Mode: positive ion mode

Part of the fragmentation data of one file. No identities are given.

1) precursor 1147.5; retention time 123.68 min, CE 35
M 4-15%:
1024.9 988.0
S 15-50%:
1127.8 1022.5 1135.3 1129.9 1132.9 912.0 989.1 722.8 1075.7 998.9 979.8 1077.3 1131.0 1058.8 1053.9 865.0
VS >50%:
1129.0 920.6 1079.1 1132.0

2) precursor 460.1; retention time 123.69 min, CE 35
M 4-15%:
459.9 450.7 416.2 441.2 345.3 396.9 418.2 347.2 391.1 342.0 418.9 414.4 447.7 386.3 312.2 332.3 295.2 392.4 352.3
S 15-50%:
415.2 442.4
VS >50%:
443.2

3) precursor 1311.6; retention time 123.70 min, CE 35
S 15-50%:
1244.6 1294.2 1168.2 1179.8 688.8 1041.7 1159.8 1223.6 1192.8 1127.8 1025.6 1084.7 809.3
VS >50%:
1297.6 1198.4 1051.2 1248.3 1247.0 1195.1 1293.5 1292.8 1238.8

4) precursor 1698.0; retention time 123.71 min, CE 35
S 15-50%:
1148.6 1410.7 1281.1 1356.3 1492.8 1246.9 1681.2 1380.0 1264.3 1619.5 1680.1 1521.2 1224.3 1488.3 959.8 1526.2 1118.5
VS >50%:
1678.4 1492.0 1623.6 1620.9 1611.0

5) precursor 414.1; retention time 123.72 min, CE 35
S 15-50%:
375.7 370.1 339.9 404.0 404.8 393.6 386.1 414.0 411.7 301.0 339.2 376.7 358.9 326.0 340.8 350.3 387.2 342.0 310.4
VS >50%:
395.3 396.3 357.8

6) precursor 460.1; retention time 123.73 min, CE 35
W <4%:
404.2 386.1 309.1 392.5 418.8 342.0 348.1 345.2 403.3 295.1 448.1 372.3 402.2
M 4-15%:
460.1
S 15-50%:
415.3 442.4
VS >50%:
443.3

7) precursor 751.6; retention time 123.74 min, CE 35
S 15-50%:
742.1 735.6 486.2 737.0 733.8 353.1 566.1 666.6 740.7 738.9 467.2 372.3 737.7 622.6 451.5
VS >50%:
733.0 734.7 665.7 740.0 731.9 662.5 680.0

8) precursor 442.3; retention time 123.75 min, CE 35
M 4-15%:
231.0 427.2 425.2 310.2 433.3 315.3 398.0 421.6 369.1 400.4 426.2 212.9 415.1 401.2 403.7 386.7
S 15-50%:
424.2 385.9 368.1 271.0
VS >50%:
249.0 397.0

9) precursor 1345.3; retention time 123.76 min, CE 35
S 15-50%:
1038.0 1172.8 1330.3 1264.6 843.3 1230.9 1209.8 1025.0 1225.8 1011.5 1036.6 915.3 1032.3 1193.7 1222.6
VS >50%:
1327.1 1327.9 1087.8 1326.1 1324.9 1277.1 1159.8

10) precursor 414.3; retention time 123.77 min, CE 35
M 4-15%:
372.1 387.4 340.9 371.2 326.6
S 15-50%:
310.1 397.1 375.8 370.1 386.2 358.8 345.0 405.1 343.2 394.0 339.8 404.0 341.9 395.6 411.6
VS >50%:
396.3 357.9

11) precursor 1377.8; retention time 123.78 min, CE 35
S 15-50%:
1266.1 592.1 1244.1 1195.1 1290.8 1335.3 1211.7 989.7 1359.1 1261.0 684.7 1294.0 1364.0 470.1 1147.6
VS >50%:
1360.3 1358.3 1368.7 1294.6 1308.7 941.5 1128.7

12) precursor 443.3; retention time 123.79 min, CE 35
M 4-15%:
383.1 426.3 249.0 443.1 380.2 369.2 243.0 433.9 386.9 399.1 250.1 431.6 402.1 368.5 271.2 277.1
S 15-50%:
323.1 425.2 132.8 251.2 397.9
VS >50%:
307.0

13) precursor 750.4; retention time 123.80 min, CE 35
M 4-15%:
707.7 439.1 622.8 738.9 657.3 677.6
S 15-50%:
661.5 475.5 485.3 508.6 732.2 565.5 679.7 733.6 732.9 467.8 354.3 641.9 388.3 440.2 353.1
VS >50%:
665.7

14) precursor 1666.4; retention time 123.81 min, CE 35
S 15-50%:
1592.5 1485.4 1457.9 1601.2 1427.8 1369.0 1074.8 991.0 1455.0 1460.9 885.9 884.2
VS >50%:
1597.0 1388.0 637.8 1354.4 1464.3 1651.8 1279.2 1648.2 1507.8 1301.6

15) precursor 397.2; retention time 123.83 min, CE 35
M 4-15%:
168.9 283.1 213.1 280.3 380.4 389.5
S 15-50%:
305.3 379.4 118.8 388.5 373.7 355.1 387.1 369.2 385.1 370.0 337.2 356.5 339.2 352.5 381.8
VS >50%:
271.2

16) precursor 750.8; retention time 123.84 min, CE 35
S 15-50%:
732.3 475.4 354.3 622.1 708.1 353.0 508.7 662.7 485.3 467.4 672.0 449.7 507.7 679.4 677.4 730.9
VS >50%:
665.7 734.7 733.4 468.2 565.6 661.5

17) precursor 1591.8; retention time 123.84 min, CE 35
M 4-15%:
1519.6 1201.2 1522.0 982.1 1349.2 1393.3 1184.4 709.8 996.1 1088.9 1082.5 1343.3 1524.7 859.7 1363.3
S 15-50%:
1323.1 1259.4 1367.7 1356.5 1573.0 1337.9
VS >50%:
1556.8

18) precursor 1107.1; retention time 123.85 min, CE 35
S 15-50%:
992.7 1091.7 561.5 1027.2 1029.3 693.1 921.7 1028.5 815.1 994.6 880.3
VS >50%:
1092.7 695.7 1065.7 822.0 952.9 1088.5 1094.4 837.8 1107.4 995.2 1030.4

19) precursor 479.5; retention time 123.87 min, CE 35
M 4-15%:
436.2 424.2 437.4 405.9 370.0 370.8 395.5 451.1 336.5 434.3 350.5
S 15-50%:
420.2 470.6 468.0 438.1 435.3 455.7 335.4 409.3
VS >50%:
461.2 462.3 352.7

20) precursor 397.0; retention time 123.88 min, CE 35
S 15-50%:
336.3 118.9 387.6 374.2 386.8 353.5 268.3 351.5 322.3 382.0 310.2 323.3 329.1 337.4 327.0 390.6 324.3 354.7
VS >50%:
379.3 378.1 305.1 397.1

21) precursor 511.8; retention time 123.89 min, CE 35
W <4%:
493.7 494.4 496.9 451.0 492.9 455.2
VS >50%:
256.2

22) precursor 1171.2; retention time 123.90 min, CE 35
S 15-50%:
667.2 1105.9 1154.6 1056.9 1040.8 1053.2 658.3 637.0 714.3 1107.5 998.1 560.4 1096.6 1086.3 990.9 827.8
VS >50%:
1151.5 1152.6 1156.2 1153.6 1089.1 1133.9

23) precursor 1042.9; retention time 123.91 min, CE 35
M 4-15%:
931.3 897.2 1025.2 911.4
S 15-50%:
1026.9 1000.0 965.5 976.6 1026.1 969.8 963.7 846.1 650.2 849.3 930.7 910.5 975.8 981.4 920.0 813.6
VS >50%:
1024.4 1033.2

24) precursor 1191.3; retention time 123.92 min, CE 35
M 4-15%:
997.1 879.2 982.2 1081.1 735.2 1002.8 839.2
S 15-50%:
1171.6 1177.2 1182.3 1054.0 1123.0 1178.4 1060.4 866.8 1099.5 989.5 1173.6 986.3
VS >50%:
1125.1 1174.9 1080.3

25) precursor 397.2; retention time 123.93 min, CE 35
S 15-50%:
271.2 353.2 385.2 305.1 118.8 387.1 168.9 355.2 388.8 391.1 337.2 326.9 325.3 371.0 369.8 394.2 330.5 378.3 333.2 377.2 352.0
VS >50%:
379.2

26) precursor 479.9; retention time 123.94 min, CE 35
S 15-50%:
353.1 470.7 436.2 407.1 435.2 335.2 351.3 310.1 420.2 464.9 423.6 406.1 453.1 438.3 405.3 361.2 331.1 424.5
VS >50%:
462.3 461.3 480.1 352.4

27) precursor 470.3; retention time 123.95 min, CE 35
W <4%:
327.2 259.0
VS >50%:
453.2

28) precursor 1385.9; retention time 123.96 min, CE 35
S 15-50%:
965.5 1342.7 1312.8 1196.2 809.9 1316.4 1368.9 901.9 1224.8 1320.4 796.9
VS >50%:
1371.3 1368.0 1367.1 1344.0 1305.4 1303.8 907.1 1374.4 980.5 1314.5 1315.6

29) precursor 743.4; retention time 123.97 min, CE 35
S 15-50%:
727.1 730.1 561.7 599.4 672.4 698.3 684.3 727.9 722.8 500.6 652.9 669.2 677.5 732.9 680.5 655.2 387.3 734.7
VS >50%:
731.3 725.9 724.9 734.0

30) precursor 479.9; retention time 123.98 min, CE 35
S 15-50%:
479.7 335.4 470.8 406.0 436.3 463.5 256.3 351.4 435.3 371.0 310.3 460.7 368.4 408.2 423.4 352.3 437.3 468.5 420.3
VS >50%:
461.5 462.4 353.2
